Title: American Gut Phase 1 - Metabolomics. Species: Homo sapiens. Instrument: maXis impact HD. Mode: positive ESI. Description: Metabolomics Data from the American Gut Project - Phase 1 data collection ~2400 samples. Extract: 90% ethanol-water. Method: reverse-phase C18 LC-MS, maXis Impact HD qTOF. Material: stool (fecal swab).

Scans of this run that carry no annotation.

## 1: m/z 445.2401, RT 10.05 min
158.9625 4
172.9765 3
183.0619 5
187.0352 5
190.9894 4
215.0265 4
252.8906 7
272.3175 3
295.1768 3
298.6882 5
300.1744 5
310.8318 3
327.2001 3
382.9952 5
384.9537 4
388.1997 4
399.2203 4
427.0280 4
443.2139 5
443.3008 22
443.3344 30
445.2405 100

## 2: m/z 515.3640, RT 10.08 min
89.0562 4
177.0490 4
219.0976 4
226.9436 4
252.9720 4
286.9799 6
313.0240 3
327.1612 5
349.1991 5
378.9874 3
390.2409 5
408.7830 3
432.1345 4
469.3145 6
469.3544 4
470.3319 4
495.8433 4
512.5563 3
513.2678 4
513.3021 4
513.3998 3
515.3563 100

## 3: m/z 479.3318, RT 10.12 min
80.9482 8
95.0827 3
98.9818 3
124.9364 10
154.9675 3
159.9962 3
203.1175 5
218.9225 3
272.9712 4
311.1388 6
313.1418 4
331.2060 3
343.2240 4
421.1809 3
432.3239 5
435.3702 7
441.0937 3
457.4772 4
465.2298 3
475.5326 3
477.2039 3
479.3263 100

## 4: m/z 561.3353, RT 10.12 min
98.9848 3
184.8973 4
215.1731 3
218.9247 3
282.2820 9
299.2754 3
310.3093 6
315.1385 3
335.1766 4
430.0704 3
435.2673 3
495.0157 3
514.9984 4
515.3164 6
516.1832 3
516.3134 4
519.2708 8
520.2737 4
559.3047 7
559.3808 66
559.5188 34
561.3280 100

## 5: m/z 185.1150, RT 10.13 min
79.0180 6
83.0840 7
117.9770 22
142.1590 8
185.1125 100

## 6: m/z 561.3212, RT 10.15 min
82.0349 4
109.1130 6
170.9662 4
209.0410 4
222.9771 4
241.1084 5
255.9996 6
267.0204 5
283.2855 5
310.3105 10
396.9896 5
401.2140 4
439.1762 4
515.3121 11
519.2573 15
521.2592 4
558.4694 5
558.5143 5
559.1508 5
559.3824 98
559.5128 32
561.3249 100

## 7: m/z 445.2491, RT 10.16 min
82.9452 3
107.9546 5
158.9613 3
160.0056 6
203.1757 3
207.0203 3
240.9680 3
250.8936 5
292.1291 3
307.1168 3
337.6676 3
338.0267 5
364.9644 3
374.9262 4
383.2783 3
399.2335 22
400.2204 4
442.3604 8
442.4364 3
443.2939 15
443.3337 21
445.2425 100

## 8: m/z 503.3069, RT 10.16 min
87.0453 33
96.9191 20
156.0724 24
177.1063 24
228.0875 27
263.0237 21
300.0395 33
304.9775 24
315.9874 29
324.1125 33
333.0922 30
366.1600 19
399.2313 31
411.2654 24
437.2343 29
457.2730 77
482.2231 27
485.3412 22
500.2403 21
500.4372 35
501.3287 100
501.3735 44

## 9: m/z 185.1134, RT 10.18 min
117.9836 10
121.9626 9
142.1579 11
143.9609 11
144.9824 10
161.9756 14
162.9890 9
171.0800 9
185.1134 100

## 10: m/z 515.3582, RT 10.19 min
80.9473 11
90.9754 8
175.9515 7
177.1052 7
211.1244 6
216.9175 6
221.1420 8
227.2007 7
255.0563 6
287.0184 9
314.9449 7
326.1363 6
331.1809 8
376.9418 7
399.1357 10
451.0151 8
468.3676 6
470.2390 9
496.9865 8
507.4629 8
513.3535 10
515.3553 100

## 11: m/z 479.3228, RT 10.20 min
82.9443 4
98.9814 9
116.0686 3
122.9284 3
150.9946 3
164.9216 4
207.1059 3
214.9034 3
233.0194 4
237.1510 4
283.1782 5
283.2744 3
311.1316 4
312.1404 4
340.1337 5
344.8113 3
348.2848 4
416.9555 3
431.3840 6
465.3785 3
477.3134 5
479.3262 100

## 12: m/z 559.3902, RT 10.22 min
87.0426 89
90.9754 26
101.0959 25
158.9605 34
203.1272 26
222.9763 22
249.1246 27
249.9094 26
289.1398 29
302.1637 21
328.0244 22
371.2337 31
400.2501 28
437.2057 25
457.2841 77
479.9776 35
515.3211 47
519.2639 59
521.2629 23
556.3654 27
556.4105 44
557.3613 100

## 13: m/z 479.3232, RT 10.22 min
80.9503 3
98.9816 7
119.0851 4
124.9353 18
154.1421 4
158.9674 4
179.1811 3
184.9785 3
197.2124 4
226.9525 3
227.1978 3
311.1347 7
333.1152 4
341.0311 3
349.1483 3
355.0988 4
425.7546 4
436.9767 3
440.9847 3
476.3516 3
477.0096 4
479.3240 100

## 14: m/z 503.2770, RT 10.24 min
107.9664 4
165.0759 4
191.8974 4
192.9838 6
235.1457 6
300.9619 7
301.0026 4
368.9792 5
376.9189 4
399.2339 4
411.4256 5
418.8097 5
437.2011 6
443.2007 4
449.2302 4
457.2726 8
463.0020 5
465.0294 4
481.0512 4
501.2690 5
501.3521 10
503.2799 100

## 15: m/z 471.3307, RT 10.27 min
81.0688 4
82.0544 5
85.0901 8
87.0431 5
137.0092 4
147.1137 4
161.1321 4
233.0131 5
239.1236 5
243.2894 4
247.1411 4
257.0472 6
351.1078 5
354.2916 5
423.9616 6
466.8050 5
468.2534 5
468.4079 4
469.3120 6
469.3888 7
469.5177 5
471.3301 100

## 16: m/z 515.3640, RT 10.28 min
75.0346 36
90.9691 30
98.9826 35
123.9375 38
171.0580 36
184.9689 41
247.8465 45
297.2337 55
326.8233 34
345.0102 32
350.2019 31
377.9937 31
380.9830 32
445.0043 39
459.9109 51
469.0710 36
495.3836 38
498.0686 49
512.3883 100
512.5146 64
513.3047 45
513.4926 32

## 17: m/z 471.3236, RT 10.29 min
90.9707 5
136.9828 6
200.1048 7
226.9581 9
235.1297 5
245.1087 5
260.2548 8
268.9601 5
277.0229 5
337.9514 6
361.7977 9
386.9814 5
400.9926 5
403.0576 6
414.1695 6
467.7796 7
468.4204 11
468.9768 6
469.2137 6
469.3163 9
469.4286 15
471.3275 100

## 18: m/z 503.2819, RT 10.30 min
87.0413 3
121.0641 3
151.0926 3
167.0678 3
198.0827 4
208.9644 3
216.9264 4
250.8518 3
341.1915 3
350.8139 3
360.7973 3
368.1648 3
379.0068 4
379.1751 4
399.2329 3
411.2858 6
414.9067 3
438.9568 3
457.2831 13
501.3397 13
501.4308 4
503.2839 100

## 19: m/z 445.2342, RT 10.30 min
90.9736 3
141.1596 5
187.0382 3
201.0069 4
223.0836 3
277.1075 4
278.1340 3
304.9736 3
342.1955 3
360.9669 3
378.8070 3
396.9623 4
399.2307 5
399.2590 4
403.0092 3
413.2985 3
428.3964 3
442.2917 4
442.3800 4
443.2967 12
443.3350 8
445.2383 100

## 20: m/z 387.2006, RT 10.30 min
90.9757 3
97.1012 3
141.0667 4
152.0801 3
162.9961 3
209.0847 2
217.0963 3
223.1208 3
265.1429 3
284.1478 3
318.9929 3
319.1431 3
319.2164 4
320.8710 4
329.1788 3
341.1905 9
342.1998 3
348.9361 5
371.2118 3
385.2557 21
385.3571 4
387.2011 100

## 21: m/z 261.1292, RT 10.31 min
125.0205 9
147.0668 9
185.1345 8
189.0905 9
191.0667 6
204.9814 9
215.0299 5
261.1297 100

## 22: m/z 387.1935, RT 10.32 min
82.9428 11
90.9736 12
121.9611 13
168.0397 23
177.0142 10
218.9131 12
219.9248 13
275.0661 9
283.1519 11
320.9492 16
321.1335 9
341.1932 42
342.2030 12
371.2184 22
372.2275 9
385.1437 7
385.2155 24
385.2545 100
385.2873 42

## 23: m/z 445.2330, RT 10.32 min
170.1547 25
207.0222 19
231.9029 20
285.3526 15
286.0604 22
299.1454 19
341.1895 19
358.1882 18
359.0076 19
366.1631 14
377.9412 21
387.1396 15
399.0910 15
399.2298 41
400.2362 19
443.0294 17
443.2958 63
443.3281 100

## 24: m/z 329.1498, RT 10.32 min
80.9468 33
90.9767 100
234.0706 33
239.1716 27
243.1667 20
283.1440 65
289.1540 28
327.2215 28
327.2683 62

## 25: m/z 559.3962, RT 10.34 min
87.0441 100
89.0567 30
125.0548 30
187.0959 36
203.1337 38
226.9579 44
236.0597 30
291.1383 27
382.7421 29
457.2675 31
469.3195 56
515.3203 90
519.2615 64
520.2633 41
536.3896 28
556.3624 90
556.4213 61
557.2703 28
557.2981 38
557.3646 54
557.4062 57
557.4595 36

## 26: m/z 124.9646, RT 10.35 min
83.0590 78
95.0604 56
100.9449 59
105.9501 78
107.0577 72
121.9638 81
124.9674 100

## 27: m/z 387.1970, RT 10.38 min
80.9439 2
132.9872 4
162.1017 3
177.1089 4
265.1681 3
316.9049 3
318.9847 3
329.0311 4
340.8622 2
341.1935 4
342.8564 5
349.1056 4
371.2351 2
384.2822 4
385.2546 16
385.3039 14
387.1995 100

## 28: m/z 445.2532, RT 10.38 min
167.0658 21
187.0292 17
237.1436 18
275.1207 13
278.2074 13
280.0824 11
353.1804 17
353.6720 15
353.7021 19
366.0082 10
378.9648 12
383.0025 20
390.3155 13
399.2351 51
423.1792 11
442.3156 13
443.2172 18
443.2990 86
443.3344 100

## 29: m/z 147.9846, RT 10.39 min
123.9633 100
133.9590 31

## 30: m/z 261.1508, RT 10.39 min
90.9765 62
147.0657 62
159.0799 71
176.0698 100
220.8722 71
222.9670 82
243.0663 79

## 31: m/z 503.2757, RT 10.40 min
196.9976 4
204.9914 4
234.9776 5
266.1679 4
280.9781 4
296.2972 3
300.0069 5
311.0048 4
333.0823 5
349.0262 5
407.8157 5
435.9785 6
436.7159 5
437.1891 3
437.9926 4
457.2763 7
459.2701 3
460.3356 4
501.1685 6
501.3340 8
501.3736 7
503.2815 100

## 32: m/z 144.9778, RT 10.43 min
121.9650 100
131.9607 31
144.9810 40

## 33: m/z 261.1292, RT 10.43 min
175.0594 6
205.0477 5
217.9078 4
261.1316 100

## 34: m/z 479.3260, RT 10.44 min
90.9787 5
98.9823 6
124.9347 8
130.0844 5
135.1129 3
140.9709 3
145.0989 4
263.0745 4
274.0679 4
280.9672 6
311.1342 7
321.1389 4
323.2268 5
345.1377 4
359.2123 4
361.1571 5
421.2600 4
436.3682 4
456.9947 7
477.2766 3
477.3339 5
479.3236 100

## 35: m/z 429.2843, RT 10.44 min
158.9636 4
190.8937 7
220.1073 5
226.9474 10
258.9650 9
340.1570 5
359.1978 7
361.2372 6
427.0674 7
427.3035 100
429.2816 84

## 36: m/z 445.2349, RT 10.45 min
124.0839 3
133.0820 4
158.9611 4
187.0446 3
216.9322 4
219.0609 4
259.1179 3
299.1472 3
310.1997 4
344.9790 3
371.1293 3
375.1597 3
391.1708 3
399.2380 10
400.2454 3
427.3770 3
428.3571 3
442.3113 5
442.3441 5
443.2881 16
443.3317 23
445.2400 100

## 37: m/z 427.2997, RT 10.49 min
90.9769 7
128.1068 7
158.0526 4
188.9051 6
212.9437 5
214.1156 4
237.1077 5
283.2593 5
292.1201 5
368.1535 8
419.1337 8
425.0512 8
427.3040 100

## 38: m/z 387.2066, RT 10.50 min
150.1402 33
219.0544 20
283.1491 16
305.9756 25
317.2051 45
319.0020 23
341.1904 86
342.1342 26
342.2001 19
343.1968 23
371.2159 30
385.1367 18
385.1729 17
385.2559 100
385.2837 49
